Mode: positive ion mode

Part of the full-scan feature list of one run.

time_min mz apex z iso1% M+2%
8.15 854.562 7.9e3 1 38 -
8.15 725.830 7.3e3 - - -
8.15 764.547 7.0e3 - - -
8.15 798.538 6.8e3 - - -
8.15 816.582 6.6e3 1 24 -
8.15 378.209 5.2e3 - - -
8.15 824.553 5.0e3 - - -
8.15 774.544 4.7e3 - - -
8.15 793.562 4.6e3 - - -
8.15 739.524 4.4e3 - - -
8.15 818.597 4.3e3 1 31 -
8.15 856.574 3.7e3 - - -
8.15 463.203 3.6e3 - - -
8.15 803.522 3.5e3 - - -
8.15 723.814 3.4e3 - - -
8.15 808.872 3.3e3 - - -
8.15 813.553 3.3e3 - - -
8.15 834.596 1.3e4 - - -
8.15 681.575 1.2e4 1 42 9
8.15 749.524 5.4e3 - - -
8.15 283.261 4.8e3 - - -
8.15 643.256 3.3e3 - - -
8.17 158.153 4.0e3 - - -
8.17 651.565 7.2e3 1 40 -
8.18 248.055 4.3e3 - - -
8.18 220.026 5.0e3 - - -
8.19 197.172 2.4e4 - - -
8.20 247.167 4.0e3 - - -
8.20 471.336 3.5e3 - - -
8.20 612.431 4.8e3 1 30 -
8.20 339.345 3.5e3 - - -
8.21 746.582 1.4e4 - - -
8.21 590.452 6.2e3 1 36 -
8.21 512.503 1.4e4 1 33 7
8.21 719.628 4.7e3 1 46 23
8.22 796.518 4.7e3 - - -
8.22 247.163 4.6e3 - - -
8.23 383.203 1.4e4 - - -
8.23 365.199 5.4e3 - - -
8.23 451.316 1.9e4 1 20 -
8.24 421.232 4.6e3 - - -
8.24 218.148 3.7e3 - - -
8.25 494.565 9.8e3 1 32 -
8.25 516.391 4.0e3 - - -
8.25 774.612 3.3e3 - - -
8.26 359.239 8.2e3 - - -
8.26 516.384 4.8e3 - - -
8.26 432.358 3.4e3 - - -
8.27 471.331 4.2e3 - - -
8.28 399.250 3.9e3 - - -
8.28 734.567 3.7e3 - - -
8.29 460.270 3.6e3 - - -
8.29 384.310 3.5e3 - - -
8.29 757.543 3.5e3 - - -
8.30 428.335 8.4e3 - - -
8.30 336.325 5.9e3 1 22 -
8.30 163.097 4.5e3 - - -
8.31 568.428 9.7e3 1 40 13
8.31 610.575 5.4e3 1 40 -
8.32 357.137 8.3e3 - - -
8.32 230.141 3.7e3 - - -
8.32 218.151 3.4e3 - - -
8.32 280.095 4.7e3 1 13 -
8.33 189.113 4.3e3 - - -
8.33 752.523 3.9e3 - - -
8.34 794.583 4.8e3 - - -
8.35 772.587 4.5e3 - - -
8.37 772.611 4.4e3 - - -
8.37 341.303 8.2e3 - - -
8.37 312.091 6.4e3 1 22 -
8.39 425.214 1.2e4 1 21 -
8.39 371.101 5.0e3 - - -
8.39 633.150 1.0e4 1 56 38
8.39 746.584 7.7e3 - - -
8.39 355.068 4.8e3 1 36 -
8.39 516.389 4.1e3 - - -
8.40 166.105 8.1e3 - - -
8.40 229.140 1.1e4 - - -
8.41 247.167 5.3e3 - - -
8.41 406.265 6.9e3 - - -
8.43 236.070 7.0e3 - - -
8.43 762.587 3.9e3 - - -
8.43 301.079 3.7e3 - - -
8.43 820.608 4.0e3 - - -
8.44 149.081 5.6e3 - - -
8.44 517.390 3.5e3 - - -
8.44 685.435 1.4e4 - - -
8.44 607.390 3.7e3 - - -
8.44 164.117 3.3e3 - - -
8.44 561.407 3.3e3 - - -
8.44 292.113 3.3e3 - - -
8.45 522.597 1.3e4 1 36 9
8.45 776.587 5.9e3 - - -
8.46 686.439 5.8e3 - - -
8.47 732.558 1.8e4 1 33 -
8.47 737.517 6.6e3 1 43 -
8.48 567.380 2.2e4 1 26 8
8.48 415.333 4.9e3 1 33 -
8.48 688.533 2.1e4 1 37 8
8.48 693.490 1.1e4 1 37 10
8.50 593.394 6.7e3 - - -
8.50 644.508 2.4e4 1 36 8
8.51 209.202 2.2e4 - - -
8.51 284.296 1.9e4 - - -
8.51 332.332 1.6e4 - - -
8.51 167.994 6.3e3 - - -
8.51 132.055 4.7e3 - - -
8.51 649.463 2.0e4 1 32 8
8.52 600.482 2.5e4 1 33 7
8.52 471.332 4.5e3 - - -
8.52 556.457 2.1e4 1 33 6
8.52 229.139 1.1e4 - - -
8.52 584.488 8.1e3 1 34 -
8.52 427.304 7.0e3 - - -
8.52 746.595 6.1e3 - - -
8.52 628.513 4.8e3 1 37 -
8.52 638.605 3.9e3 1 41 -
8.52 230.138 3.8e3 - - -
8.53 473.360 1.4e4 1 25 -
8.53 540.462 9.0e3 1 34 9
8.53 512.428 7.9e3 1 31 -
8.53 247.167 5.4e3 - - -
8.53 474.370 3.6e3 - - -
8.53 889.526 3.5e3 1 58 21
8.54 271.154 3.5e3 - - -
8.54 190.107 3.5e3 - - -
8.55 359.240 8.1e3 - - -
8.55 218.148 3.3e3 - - -
8.58 164.116 3.6e3 - - -
8.58 236.070 6.1e3 1 17 -
8.59 371.247 3.4e3 - - -
8.59 429.241 9.1e3 1 27 13
8.59 167.033 3.9e3 - - -
8.60 149.022 1.5e4 - - -
8.60 247.163 4.7e3 - - -
8.60 121.027 4.2e3 - - -
8.62 236.073 6.0e3 - - -
8.65 401.338 8.6e3 1 33 -
8.65 349.183 4.7e3 - - -
8.65 768.569 4.1e3 1 36 -
8.66 831.570 6.0e3 1 64 30
8.66 582.370 3.9e3 - - -
8.67 234.040 2.3e4 1 16 -
8.67 459.302 1.0e4 1 26 9
8.67 220.023 6.5e3 - - -
8.67 248.055 5.1e3 - - -
8.67 481.285 4.8e3 - - -
8.67 504.358 4.2e3 1 37 -
8.69 230.141 3.5e3 - - -
8.69 550.628 8.1e3 1 42 9
8.71 787.598 5.0e3 - - -
8.71 236.073 5.6e3 - - -
8.72 149.081 5.6e3 - - -
8.73 577.414 3.7e3 - - -
8.74 125.084 2.5e4 - - -
8.75 359.238 5.2e3 1 21 -
8.76 321.315 4.9e3 1 26 -
8.77 236.070 4.8e3 - - -
8.78 247.163 3.4e3 - - -
8.78 199.964 3.3e3 - - -
8.83 312.324 1.5e4 1 21 -
8.84 359.238 4.3e3 - - -
8.84 766.571 3.3e3 1 44 -
8.87 441.296 1.0e4 - - -
8.87 419.315 4.8e3 1 28 -
8.88 359.242 4.9e3 - - -
8.88 236.073 4.0e3 - - -
8.92 220.026 6.2e3 - - -
8.92 520.509 3.5e3 - - -
8.93 354.282 3.4e3 - - -
8.93 236.073 4.1e3 1 18 -
8.94 761.582 3.6e3 - - -
8.96 163.096 3.5e3 - - -
9.00 332.332 1.5e4 - - -
9.00 310.312 1.1e4 - - -
9.00 132.054 3.7e3 - - -
9.01 359.237 4.8e3 - - -
9.01 236.070 4.2e3 - - -
9.02 149.930 1.9e4 - - -
9.02 230.141 3.4e3 - - -
9.02 190.957 3.2e3 - - -
9.02 163.096 3.8e3 - - -
9.06 189.110 3.6e3 - - -
9.11 188.956 4.0e3 - - -
9.12 189.113 3.7e3 - - -
9.17 758.568 1.3e4 1 46 -
9.17 781.555 3.3e3 - - -
9.17 270.279 3.3e3 - - -
9.21 780.550 7.6e3 - - -
9.23 761.587 3.3e3 - - -
9.26 147.930 2.1e4 - - -
9.29 248.055 3.6e3 - - -
9.38 163.096 3.7e3 - - -
9.38 236.070 3.8e3 - - -
9.41 236.070 4.0e3 - - -
9.45 429.371 3.5e3 1 36 -
9.50 209.203 2.5e4 - - -
9.50 310.312 8.9e3 - - -
9.50 167.993 8.0e3 - - -
9.50 280.095 6.6e3 - - -
9.50 100.111 4.1e3 - - -
9.51 359.239 5.1e3 1 21 -
9.51 784.580 3.8e3 - - -
9.51 444.331 3.5e3 - - -
9.52 248.055 3.8e3 - - -
9.52 783.572 3.2e3 - - -
9.58 109.075 6.8e3 - - -
9.58 220.023 5.7e3 1 14 -
9.60 163.100 3.5e3 - - -
9.62 236.070 4.0e3 - - -
9.64 163.099 3.6e3 - - -
9.64 97.075 4.6e3 - - -
9.68 760.588 5.4e3 - - -
9.69 236.070 4.2e3 1 20 -
9.75 236.073 4.2e3 - - -
9.75 429.368 4.5e3 1 41 -
9.76 429.375 3.9e3 - - -
9.80 220.026 5.4e3 - - -
9.86 229.142 8.1e3 - - -
9.87 220.023 5.5e3 - - -
9.89 416.363 6.3e3 1 33 -
9.90 236.070 4.6e3 - - -
9.93 359.237 4.2e3 - - -
9.99 248.055 3.4e3 - - -
10.00 209.203 2.4e4 - - -
10.00 332.334 1.6e4 - - -
10.00 393.211 1.2e4 - - -
10.00 316.932 8.3e3 - - -
10.00 280.095 7.2e3 - - -
10.00 346.256 6.2e3 - - -
10.00 167.993 6.0e3 - - -
10.00 382.316 4.3e3 - - -
10.00 122.096 3.3e3 - - -
10.01 236.070 6.1e3 - - -
10.01 406.263 3.5e3 - - -
10.01 217.104 1.3e4 - - -
10.01 229.139 1.1e4 - - -
10.01 760.583 5.2e3 - - -
10.02 220.026 6.1e3 - - -
10.03 236.073 5.7e3 - - -
10.04 220.023 5.7e3 - - -
10.06 234.040 1.9e4 - - -
10.08 236.070 5.3e3 - - -
10.09 123.091 1.4e4 - - -
10.09 722.550 4.1e3 - - -
10.09 229.139 9.7e3 - - -
10.09 220.026 5.5e3 - - -
10.13 229.142 9.7e3 - - -
10.14 247.167 3.5e3 - - -
10.14 220.023 5.8e3 - - -
10.16 558.481 5.6e3 1 36 -
10.16 518.489 3.5e3 - - -
10.17 236.070 5.5e3 - - -
10.19 444.330 3.6e3 - - -
10.20 137.107 4.7e3 - - -
10.20 247.163 3.6e3 1 22 -
10.21 488.358 5.4e3 - - -
10.21 832.580 5.0e3 - - -
10.22 247.167 3.9e3 1 21 -
10.23 279.092 1.2e4 - - -
10.23 780.547 3.5e3 - - -
10.24 760.588 3.4e3 - - -
10.25 220.026 5.8e3 1 13 -
10.27 218.151 3.3e3 - - -
10.29 236.073 5.6e3 - - -
10.35 236.070 5.6e3 - - -
10.39 236.073 6.6e3 - - -
10.40 220.026 5.2e3 - - -
10.42 236.070 6.2e3 - - -
10.44 248.059 3.4e3 - - -
10.44 229.142 9.4e3 - - -
10.47 220.023 6.1e3 1 15 10
10.47 220.026 5.5e3 - - -
10.50 138.102 8.9e3 - - -
10.50 141.001 1.1e4 - - -
10.50 310.312 8.8e3 - - -
10.50 393.213 7.4e3 - - -
10.50 167.994 5.8e3 - - -
10.50 375.215 4.3e3 - - -
10.50 280.094 3.9e3 - - -
10.51 111.091 1.4e4 1 10 -
10.51 150.102 7.3e3 - - -
10.53 97.076 8.6e3 - - -
10.55 663.496 5.9e3 - - -
10.57 279.092 1.0e4 - - -
10.57 236.073 1.5e4 - - -
10.57 437.194 6.8e3 - - -
10.57 338.341 4.2e3 1 22 -
10.58 217.104 1.3e4 - - -
10.58 326.875 7.1e3 1 20 -
10.58 316.927 3.4e3 - - -
10.58 243.941 3.2e3 - - -
10.58 669.417 2.5e4 1 31 -
10.58 106.059 2.5e4 - - -
10.58 361.235 2.0e4 1 21 -
10.58 217.107 1.6e4 - - -
10.58 359.241 1.5e4 1 19 -
10.58 149.931 1.4e4 - - -
10.58 121.966 1.3e4 - - -
10.58 713.442 1.2e4 1 31 -
10.58 229.139 1.2e4 - - -
10.58 301.075 7.7e3 - - -
10.58 218.148 7.6e3 - - -
10.58 123.964 6.3e3 - - -
10.58 425.214 6.2e3 - - -
10.58 441.299 5.2e3 1 24 -
10.58 447.902 5.0e3 - - -
10.58 177.114 4.5e3 - - -
10.58 191.129 4.3e3 - - -
10.58 561.413 4.1e3 - - -
10.58 62.931 3.9e3 - - -
10.58 337.103 3.8e3 - - -
10.59 148.087 1.3e4 - - -
10.59 576.409 8.3e3 1 33 -
10.59 189.114 7.1e3 - - -
10.59 207.125 5.5e3 - - -
10.59 204.123 5.4e3 - - -
10.59 162.103 5.2e3 - - -
10.59 175.097 3.3e3 - - -
10.59 896.536 2.3e4 - - -
10.59 873.541 1.7e4 - - -
10.59 524.276 1.7e4 - - -
10.59 309.089 1.3e4 - - -
10.59 880.575 9.7e3 - - -
10.59 898.549 8.7e3 - - -
10.60 393.209 2.0e4 - - -
10.60 844.525 1.9e4 - - -
10.60 858.591 1.9e4 - - -
10.60 666.483 1.9e4 - - -
10.60 437.234 1.7e4 - - -
10.60 721.473 9.9e3 - - -
10.60 884.595 8.5e3 - - -
10.60 728.522 2.4e4 - - -
10.60 742.531 2.3e4 - - -
10.60 494.809 2.2e4 - - -
10.60 476.314 2.2e4 1 35 -
10.60 426.318 2.0e4 2 53 -
10.60 422.761 1.6e4 2 55 -
10.60 257.939 1.6e4 - - -
10.60 791.560 1.5e4 - - -
10.60 818.590 1.4e4 - - -
10.60 764.053 1.4e4 2 143 -
10.60 423.771 1.2e4 - - -
10.60 805.078 1.1e4 1 57 -
10.60 386.760 1.1e4 - - -
10.60 723.502 1.1e4 - - -
10.60 803.523 1.0e4 - - -
10.60 544.338 1.0e4 - - -
10.60 199.947 9.3e3 - - -
10.60 866.510 9.2e3 - - -
10.60 860.613 7.8e3 - - -
10.60 800.519 6.0e3 - - -
10.60 394.245 3.9e3 - - -
10.61 391.778 2.6e4 2 46 -
10.61 364.260 2.4e4 2 25 -
10.61 605.551 2.4e4 1 39 -
10.61 405.789 2.4e4 2 40 -
10.61 718.579 2.2e4 1 65 96
10.61 361.273 2.2e4 - - -
10.61 321.209 2.1e4 - - -
10.61 767.549 2.1e4 - - -
10.61 627.530 2.1e4 1 47 24
10.61 740.526 2.1e4 - - -
10.61 400.769 1.9e4 - - -
10.61 735.587 1.9e4 - - -
10.61 763.605 1.9e4 - - -
10.61 729.584 1.9e4 - - -
10.61 464.749 1.8e4 - - -
10.61 603.532 1.8e4 1 43 -
10.61 380.271 1.7e4 2 33 -
10.61 397.754 1.7e4 - - -
10.61 700.527 1.5e4 - - -
10.61 625.520 1.4e4 1 40 -
10.61 406.792 1.3e4 2 51 -
10.61 717.586 1.3e4 - - -
10.61 404.785 1.3e4 2 64 -
10.61 842.522 1.2e4 - - -
10.61 385.277 1.2e4 - - -
10.61 331.843 1.2e4 - - -
10.61 490.813 1.1e4 - - -
10.61 395.757 1.1e4 - - -
10.61 384.285 1.1e4 - - -
10.61 497.199 1.1e4 - - -
10.61 716.516 1.0e4 - - -
10.61 343.786 1.0e4 - - -
10.61 548.410 1.0e4 - - -
10.61 218.911 9.9e3 - - -
10.61 822.638 9.8e3 - - -
10.61 601.516 9.3e3 - - -
10.61 583.508 9.2e3 - - -
10.61 422.227 9.2e3 - - -
10.61 320.199 9.1e3 - - -
10.61 270.918 9.0e3 - - -
10.61 609.523 8.9e3 - - -
10.61 223.990 8.6e3 - - -
10.61 859.615 8.3e3 - - -
10.61 738.526 8.2e3 - - -
10.61 327.213 7.8e3 - - -
10.61 391.280 7.5e3 - - -
10.61 522.356 6.7e3 - - -
